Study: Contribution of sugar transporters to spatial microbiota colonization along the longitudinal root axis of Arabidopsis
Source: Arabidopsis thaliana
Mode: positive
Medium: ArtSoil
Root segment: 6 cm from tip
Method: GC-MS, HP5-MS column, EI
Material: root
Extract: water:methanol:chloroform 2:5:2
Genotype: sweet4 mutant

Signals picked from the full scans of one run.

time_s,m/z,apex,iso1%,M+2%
1148,505.2,3.0e4,32,14
1148,327.0,2.5e4,32,23
1148,503.2,8.0e4,52,-
1171,186.1,5.3e4,15,6
1197,361.2,2.8e6,33,17
1197,217.1,9.0e5,24,11
1197,73.1,8.3e5,9,10
1197,147.1,5.6e5,16,12
1197,271.1,3.6e5,23,11
1197,169.1,2.9e5,15,8
1197,103.1,2.3e5,10,5
1197,243.1,2.0e5,23,29
1197,129.0,1.9e5,15,25
1197,319.2,1.7e5,-,-
1197,191.1,1.5e5,18,11
1197,204.1,9.0e4,-,-
1197,331.1,8.5e4,34,23
1197,205.1,8.5e4,-,-
1197,230.1,7.3e4,-,-
1197,189.1,6.8e4,23,-
1197,320.2,6.5e4,-,-
1197,133.0,5.8e4,17,13
1197,229.1,5.5e4,-,-
1197,257.1,5.3e4,24,-
1197,117.0,5.1e4,13,14
1197,231.1,4.7e4,-,-
1197,157.1,4.7e4,15,18
1197,143.0,3.5e4,13,-
1197,155.1,3.4e4,20,-
1197,203.1,3.3e4,-,-
1197,305.1,3.3e4,-,-
1197,321.1,3.1e4,24,14
1197,345.1,2.7e4,36,-
1197,215.1,2.5e4,-,-
1198,437.2,4.5e5,40,21
1198,355.1,3.0e5,36,23
1198,221.1,2.6e5,24,13
1198,429.1,2.1e5,43,29
1198,451.3,1.9e5,42,22
1198,281.0,1.8e5,29,19
1198,207.0,1.1e5,22,13
1198,295.1,8.1e4,30,19
1198,341.0,6.2e4,31,25
1198,267.0,3.3e4,23,20
1198,259.1,3.3e4,25,-
1198,401.0,2.5e4,37,27
1198,503.2,4.7e4,53,-
1198,369.1,3.7e4,39,25
1198,415.1,2.7e4,-,-
1206,239.2,2.8e4,19,-
1215,112.1,3.1e6,-,-
1215,149.0,2.8e6,13,2
1215,70.1,2.6e6,-,-
1215,167.0,2.3e6,10,1
1215,83.1,1.0e6,-,-
1215,113.1,9.1e5,7,1
1215,84.1,7.9e5,8,-
1215,71.1,7.7e5,6,-
1215,121.0,5.7e5,-,-
1215,104.0,4.9e5,-,-
1215,69.1,3.2e5,-,-
1215,82.1,2.6e5,-,-
1215,65.0,1.6e5,12,27
1215,132.0,1.4e5,-,-
1215,122.0,1.3e5,-,-
1215,97.1,1.2e5,12,3
1215,105.0,9.2e4,9,4
1215,68.1,5.8e4,-,-
1215,103.0,4.4e4,-,-
1215,93.0,4.4e4,10,-
1215,77.0,4.2e4,-,-
1215,79.1,3.8e4,11,-
1215,180.0,3.6e4,-,-
1215,179.0,3.4e4,-,-
1215,133.0,3.1e4,-,-
1215,135.0,2.8e4,-,-
1215,81.1,2.8e4,-,-
1216,261.1,3.1e6,19,2
1216,279.2,1.1e6,18,3
1216,76.0,1.2e5,-,-
1234,185.1,6.9e4,12,2
1235,191.1,5.4e4,20,13
1235,361.2,1.4e5,31,15
1235,217.1,4.3e4,-,-
1235,204.1,2.4e4,-,-
1240,204.1,6.1e4,24,10
1240,361.2,4.7e4,32,16
1244,73.1,1.5e5,10,-
1244,355.1,1.8e5,36,22
1244,221.1,1.8e5,24,13
1244,429.1,1.5e5,42,30
1244,281.0,1.4e5,28,18
1244,207.0,9.4e4,21,13
1244,295.1,5.8e4,30,18
1244,503.2,5.2e4,52,-
1244,341.0,4.2e4,33,25
1244,369.1,2.9e4,35,26
1256,361.2,3.3e4,32,15
1267,267.2,3.0e4,23,-
1269,187.1,2.4e4,16,-
1272,267.2,3.3e4,-,-
1273,148.0,3.7e4,-,-
1279,149.0,3.9e4,13,-
1284,204.1,3.3e4,-,-
1288,221.1,1.2e5,23,13
1288,355.1,1.2e5,36,23
1288,73.1,1.0e5,-,-
1288,281.0,9.0e4,29,19
1288,295.1,3.8e4,32,22
1288,341.0,2.8e4,34,25
1288,429.1,7.8e4,43,29
1288,503.2,3.1e4,50,-
1296,204.1,1.1e5,21,11
1297,217.1,6.8e4,-,-
1297,191.1,5.6e4,19,15
1297,129.0,3.1e4,18,-
1317,73.1,1.5e5,9,-
1317,324.2,1.3e5,28,12
1317,217.1,1.0e5,25,15
1317,129.0,4.1e4,17,-
1317,169.1,3.7e4,17,12
1317,271.1,3.6e4,24,12
1317,103.1,3.4e4,12,-
1317,243.1,3.3e4,25,-
1317,361.2,1.1e5,33,17
1317,450.3,2.7e4,43,22
1319,204.1,3.2e5,21,9
1319,191.1,5.9e4,19,-
1329,281.1,6.7e4,31,20
1329,355.1,8.3e4,36,24
1329,221.1,8.2e4,24,14
1329,429.1,5.5e4,44,29
1329,295.1,2.8e4,32,20
1331,361.2,3.3e4,33,18
1372,221.1,4.6e4,26,15
1372,281.0,4.3e4,28,20
1372,355.1,3.9e4,38,25
1373,429.1,2.9e4,45,30
1399,129.1,4.0e4,-,-
1399,343.3,3.2e4,30,7
1399,382.4,3.1e4,33,7
1411,83.1,6.1e4,10,-
1411,129.1,4.6e4,-,-
1411,69.1,3.0e4,-,-
1411,133.1,2.8e4,-,-
1411,255.2,3.9e4,23,18
1411,394.4,3.0e4,36,8
1411,484.5,3.3e4,40,13
1420,73.1,1.0e5,11,-
1420,393.2,6.9e4,39,18
1420,217.1,6.8e4,-,-
1420,450.3,4.0e4,42,22
1420,361.2,3.6e4,38,17
1420,321.1,3.2e4,31,12
1422,221.1,2.9e4,23,16
1422,355.1,2.5e4,38,28
1435,129.1,2.4e5,17,21
1435,121.1,8.3e4,-,-
1435,95.1,8.1e4,-,-
1435,145.1,8.0e4,-,-
1435,75.0,7.2e4,11,-
1435,107.1,6.8e4,-,-
1435,119.1,6.5e4,-,-
1435,81.1,6.0e4,12,-
1435,133.1,5.8e4,-,-
1435,109.1,5.4e4,-,-
1435,161.1,5.3e4,-,-
1435,160.1,4.7e4,-,-
1435,135.1,4.7e4,-,-
1435,163.1,4.6e4,17,25
1435,149.1,4.3e4,15,-
1435,143.1,4.2e4,-,-
1435,93.1,4.2e4,-,-
1435,69.1,4.1e4,11,-
1435,120.1,4.0e4,-,-
1435,85.1,3.9e4,8,-
1435,213.1,3.9e4,-,-
1435,91.1,3.4e4,-,-
1435,173.1,3.3e4,-,-
1435,97.1,2.9e4,13,-
1435,123.1,2.9e4,15,-
1435,111.1,2.9e4,13,22
1435,203.2,2.7e4,-,-
1435,83.1,2.6e4,-,-
1435,146.1,2.5e4,-,-
1435,396.4,2.4e5,32,6
1435,357.4,2.3e5,27,4
1435,381.4,9.9e4,30,6
1435,486.5,9.7e4,41,11
1435,73.1,8.8e4,-,-
1435,255.2,6.6e4,24,9
1435,356.4,6.2e4,-,-
1435,159.1,5.9e4,-,-
1435,105.1,5.3e4,-,-
1435,275.3,4.6e4,24,4
1435,217.1,4.4e4,-,-
1435,71.1,4.1e4,12,-
1435,79.1,3.6e4,-,-
1435,471.4,2.9e4,39,11
1480,361.2,2.8e4,34,18
